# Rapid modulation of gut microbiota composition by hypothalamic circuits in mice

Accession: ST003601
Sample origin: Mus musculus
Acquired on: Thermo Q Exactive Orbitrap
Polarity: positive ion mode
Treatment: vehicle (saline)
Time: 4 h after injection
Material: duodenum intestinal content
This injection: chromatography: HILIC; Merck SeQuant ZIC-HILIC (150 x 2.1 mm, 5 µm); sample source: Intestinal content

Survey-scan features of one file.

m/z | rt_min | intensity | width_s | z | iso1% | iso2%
171.0763 | 28.46 | 3.3e4 | 151 | - | - | -
105.0423 | 28.51 | 1.6e6 | 39 | - | - | -
60.0447 | 28.51 | 6.7e5 | 29 | - | - | -
108.0682 | 28.51 | 6.5e5 | 35 | - | - | -
230.9148 | 28.51 | 1.9e5 | 193 | - | - | -
215.9792 | 28.51 | 1.0e5 | 154 | - | - | -
102.0662 | 28.51 | 9.6e4 | 135 | - | - | -
174.9533 | 28.51 | 9.1e4 | 141 | - | - | -
191.8853 | 28.51 | 3.7e4 | 199 | - | - | -
205.8623 | 28.51 | 3.6e4 | 58 | - | - | -
83.0403 | 28.57 | 3.4e5 | 29 | - | - | -
83.0682 | 28.57 | 8.3e4 | 26 | - | - | -
83.0511 | 28.57 | 7.8e4 | 26 | - | - | -
81.0253 | 28.57 | 6.8e4 | 203 | - | - | -
84.0574 | 28.67 | 9.5e5 | 39 | - | - | -
60.0810 | 28.67 | 2.6e5 | 26 | - | - | -
61.0400 | 28.73 | 3.6e5 | 22 | - | - | -
74.0965 | 28.83 | 9.2e5 | 35 | - | - | -
116.0706 | 28.89 | 1.2e6 | 29 | - | - | -
108.0682 | 28.89 | 6.7e5 | 61 | - | - | -
76.0393 | 28.89 | 3.8e5 | 16 | - | - | -
60.0447 | 28.94 | 8.1e5 | 38 | - | - | -
83.0629 | 28.94 | 8.0e5 | 54 | - | - | -
82.0527 | 28.94 | 7.5e4 | 19 | - | - | -
95.0635 | 28.94 | 5.4e4 | 35 | - | - | -
110.5218 | 28.94 | 3.3e4 | 42 | - | - | -
83.0409 | 28.99 | 2.6e5 | 22 | - | - | -
369.3511 | 28.99 | 6.2e4 | 64 | - | - | -
113.0345 | 28.99 | 4.1e4 | 90 | - | - | -
104.1069 | 29.04 | 6.1e5 | 22 | - | - | -
72.0809 | 29.04 | 5.4e5 | 135 | - | - | -
83.0811 | 29.04 | 3.3e5 | 26 | - | - | -
85.0841 | 29.04 | 2.1e5 | 70 | - | - | -
758.5689 | 29.04 | 1.5e5 | 32 | 1 | 56 | -
304.2997 | 29.04 | 9.2e4 | 19 | - | - | -
786.5997 | 29.04 | 7.7e4 | 58 | - | - | -
782.5673 | 29.04 | 5.9e4 | 51 | - | - | -
200.9037 | 29.04 | 3.5e4 | 103 | - | - | -
83.0660 | 29.10 | 8.3e4 | 45 | - | - | -
83.0687 | 29.10 | 6.1e4 | 38 | - | - | -
83.0396 | 29.15 | 3.4e5 | 26 | - | - | -
83.0804 | 29.15 | 3.3e5 | 51 | - | - | -
84.0443 | 29.15 | 9.1e4 | 45 | - | - | -
114.0620 | 29.15 | 5.7e4 | 32 | - | - | -
280.2631 | 29.15 | 4.8e4 | 90 | - | - | -
84.0574 | 29.20 | 1.0e6 | 58 | 1 | 6 | -
102.0913 | 29.20 | 8.6e5 | 74 | - | - | -
83.0670 | 29.20 | 7.5e4 | 54 | - | - | -
114.0703 | 29.20 | 5.8e4 | 51 | - | - | -
95.0634 | 29.20 | 5.2e4 | 22 | - | - | -
125.9388 | 29.20 | 4.5e4 | 35 | - | - | -
355.2837 | 29.26 | 4.1e4 | 35 | - | - | -
105.0424 | 29.31 | 1.1e6 | 19 | - | - | -
61.0399 | 29.31 | 5.6e5 | 61 | - | - | -
83.0637 | 29.31 | 3.4e5 | 58 | - | - | -
256.2632 | 29.31 | 4.3e4 | 80 | - | - | -
90.0549 | 29.36 | 1.7e6 | 29 | - | - | -
123.0552 | 29.36 | 7.8e5 | 96 | - | - | -
76.0394 | 29.36 | 3.6e5 | 51 | - | - | -
66.0340 | 29.36 | 2.0e5 | 61 | - | - | -
130.0499 | 29.36 | 1.8e5 | 103 | - | - | -
227.9561 | 29.36 | 9.4e4 | 132 | - | - | -
103.0947 | 29.36 | 4.6e4 | 96 | - | - | -
116.0706 | 29.42 | 1.2e6 | 13 | - | - | -
74.0965 | 29.42 | 8.9e5 | 29 | - | - | -
62.0603 | 29.42 | 2.5e5 | 22 | - | - | -
127.0502 | 29.42 | 4.3e4 | 103 | - | - | -
72.0809 | 29.47 | 5.2e5 | 77 | - | - | -
83.0405 | 29.47 | 2.6e5 | 39 | - | - | -
83.0418 | 29.58 | 3.3e4 | 23 | - | - | -
83.0810 | 29.63 | 2.7e5 | 16 | - | - | -
82.0527 | 29.63 | 8.0e4 | 67 | - | - | -
105.0424 | 29.79 | 9.2e5 | 19 | - | - | -
81.0424 | 29.90 | 1.2e5 | 70 | - | - | -
114.0620 | 29.90 | 5.5e4 | 49 | - | - | -
130.0499 | 29.95 | 8.1e4 | 104 | - | - | -
151.0614 | 30.01 | 1.5e6 | 16 | - | - | -
84.0807 | 30.01 | 1.3e6 | 23 | - | - | -
108.0682 | 30.17 | 6.5e5 | 26 | - | - | -
88.0393 | 30.22 | 9.2e5 | 226 | - | - | -
105.0425 | 30.22 | 8.7e5 | 16 | - | - | -
130.1590 | 30.22 | 7.3e5 | 36 | - | - | -
94.0525 | 30.22 | 4.6e5 | 36 | - | - | -
79.9898 | 30.22 | 4.0e5 | 55 | - | - | -
114.0702 | 30.22 | 4.9e4 | 16 | - | - | -
74.0965 | 30.28 | 9.3e5 | 65 | - | - | -
137.0458 | 30.28 | 5.6e5 | 130 | - | - | -
61.0399 | 30.28 | 2.6e5 | 52 | - | - | -
90.0550 | 30.33 | 1.7e6 | 58 | - | - | -
151.0614 | 30.33 | 1.5e6 | 55 | - | - | -
146.9803 | 30.33 | 8.6e5 | 55 | - | - | -
88.0757 | 30.33 | 5.5e5 | 71 | - | - | -
83.0630 | 30.33 | 4.5e5 | 65 | - | - | -
76.0394 | 30.33 | 3.3e5 | 94 | - | - | -
60.0811 | 30.33 | 2.3e5 | 97 | - | - | -
62.0603 | 30.33 | 2.2e5 | 29 | - | - | -
66.0340 | 30.33 | 1.6e5 | 26 | - | - | -
95.0635 | 30.33 | 6.0e4 | 49 | - | - | -
114.0624 | 30.33 | 5.5e4 | 65 | - | - | -
81.0643 | 30.33 | 4.9e4 | 36 | - | - | -
114.0705 | 30.39 | 5.8e4 | 52 | - | - | -
108.0575 | 30.55 | 6.7e4 | 117 | - | - | -
123.0552 | 30.60 | 4.8e5 | 127 | - | - | -
104.0706 | 30.60 | 3.3e5 | 42 | - | - | -
72.0809 | 30.66 | 5.5e5 | 29 | - | - | -
94.0526 | 30.66 | 4.6e5 | 19 | - | - | -
96.0637 | 30.66 | 4.2e5 | 26 | - | - | -
66.0340 | 30.66 | 1.6e5 | 26 | - | - | -
82.0527 | 30.66 | 7.3e4 | 52 | - | - | -
114.0622 | 30.76 | 4.8e4 | 52 | - | - | -
83.0405 | 30.82 | 1.5e5 | 19 | - | - | -
90.0550 | 30.87 | 1.5e6 | 23 | - | - | -
116.0706 | 30.87 | 1.2e6 | 16 | - | - | -
84.0807 | 30.87 | 1.2e6 | 16 | - | - | -
130.1590 | 30.87 | 8.4e5 | 19 | - | - | -
74.0965 | 30.87 | 8.0e5 | 26 | - | - | -
83.0554 | 30.87 | 7.1e4 | 13 | - | - | -
82.0481 | 30.93 | 6.8e5 | 13 | - | - | -
96.0637 | 30.93 | 3.6e5 | 13 | - | - | -
88.0757 | 31.09 | 4.9e5 | 16 | - | - | -
116.0706 | 31.14 | 1.3e6 | 20 | - | - | -
108.0682 | 31.14 | 6.0e5 | 52 | - | - | -
94.0525 | 31.14 | 4.1e5 | 32 | - | - | -
83.0806 | 31.14 | 1.7e5 | 49 | - | - | -
82.0526 | 31.14 | 7.4e4 | 13 | - | - | -
96.0574 | 31.14 | 5.2e4 | 32 | - | - | -
105.0423 | 31.20 | 1.0e6 | 29 | - | - | -
60.0447 | 31.20 | 3.4e5 | 26 | - | - | -
96.0637 | 31.25 | 4.2e5 | 62 | - | - | -
90.0549 | 31.30 | 1.6e6 | 23 | - | - | -
62.0603 | 31.30 | 1.6e5 | 19 | - | - | -
104.0705 | 31.36 | 2.8e5 | 32 | - | - | -
84.0807 | 31.41 | 1.2e6 | 52 | - | - | -
88.0756 | 31.41 | 5.2e5 | 65 | - | - | -
94.0525 | 31.41 | 4.3e5 | 19 | - | - | -
66.0340 | 31.41 | 1.5e5 | 32 | - | - | -
114.0703 | 31.41 | 4.1e4 | 52 | - | - | -
82.0482 | 31.47 | 6.8e5 | 16 | - | - | -
74.0965 | 31.52 | 8.3e5 | 23 | - | - | -
84.0574 | 31.52 | 4.4e5 | 19 | - | - | -
83.0576 | 31.52 | 3.7e5 | 29 | - | - | -
60.0811 | 31.52 | 2.1e5 | 58 | - | - | -
90.0549 | 31.57 | 1.6e6 | 16 | - | - | -
116.0706 | 31.57 | 1.4e6 | 39 | - | - | -
146.9803 | 31.57 | 1.1e6 | 55 | - | - | -
83.0629 | 31.57 | 3.4e5 | 36 | - | - | -
82.0526 | 31.57 | 6.9e4 | 26 | - | - | -
84.0807 | 31.74 | 1.2e6 | 32 | - | - | -
61.0399 | 31.74 | 2.1e5 | 29 | - | - | -
83.0805 | 31.74 | 1.4e5 | 36 | - | - | -
105.0423 | 31.79 | 8.5e5 | 13 | - | - | -
82.0481 | 31.79 | 7.1e5 | 26 | - | - | -
60.0810 | 31.79 | 2.0e5 | 26 | - | - | -
66.0340 | 31.79 | 1.6e5 | 58 | - | - | -
84.0436 | 31.79 | 8.1e4 | 13 | - | - | -
108.0574 | 31.79 | 6.8e4 | 20 | - | - | -
96.0573 | 31.79 | 5.9e4 | 36 | - | - | -
104.0705 | 31.95 | 3.0e5 | 16 | - | - | -
90.0549 | 32.01 | 1.6e6 | 33 | - | - | -
84.0807 | 32.01 | 1.3e6 | 26 | - | - | -
130.1590 | 32.01 | 1.1e6 | 62 | - | - | -
105.0423 | 32.01 | 9.2e5 | 16 | - | - | -
108.0681 | 32.01 | 5.9e5 | 33 | - | - | -
94.0525 | 32.01 | 4.4e5 | 39 | - | - | -
84.0574 | 32.01 | 4.3e5 | 29 | - | - | -
62.0603 | 32.01 | 1.6e5 | 39 | - | - | -
114.0629 | 32.01 | 5.0e4 | 26 | - | - | -
146.9802 | 32.06 | 1.2e6 | 23 | - | - | -
74.0964 | 32.06 | 8.4e5 | 26 | - | - | -
137.0457 | 32.06 | 4.7e5 | 13 | - | - | -
88.0393 | 32.12 | 9.5e5 | 45 | - | - | -
151.0614 | 32.17 | 1.3e6 | 36 | - | - | -
96.0637 | 32.17 | 4.3e5 | 39 | - | - | -
61.0399 | 32.17 | 2.3e5 | 19 | - | - | -
108.0573 | 32.17 | 5.9e4 | 13 | - | - | -
84.0443 | 32.23 | 8.9e4 | 169 | - | - | -
94.0525 | 32.28 | 4.1e5 | 19 | - | - | -
114.0704 | 32.28 | 3.8e4 | 36 | - | - | -
130.1590 | 32.39 | 1.4e6 | 23 | - | - | -
90.0549 | 32.44 | 1.6e6 | 13 | - | - | -
116.0706 | 32.44 | 1.3e6 | 16 | - | - | -
88.0757 | 32.44 | 5.2e5 | 19 | - | - | -
137.0457 | 32.44 | 4.7e5 | 29 | - | - | -
79.9898 | 32.44 | 4.3e5 | 19 | - | - | -
61.0399 | 32.44 | 2.2e5 | 13 | - | - | -
84.0807 | 32.49 | 1.2e6 | 26 | - | - | -
76.0393 | 32.49 | 3.0e5 | 78 | - | - | -
108.0574 | 32.49 | 7.2e4 | 32 | - | - | -
114.0621 | 32.49 | 4.7e4 | 94 | - | - | -
82.0483 | 32.55 | 6.5e5 | 32 | - | - | -
83.0803 | 32.55 | 1.5e5 | 23 | - | - | -
74.0964 | 32.66 | 8.8e5 | 13 | - | - | -
84.0442 | 32.66 | 8.2e4 | 16 | - | - | -
66.0340 | 32.76 | 1.7e5 | 23 | - | - | -
108.0681 | 32.87 | 6.3e5 | 48 | - | - | -
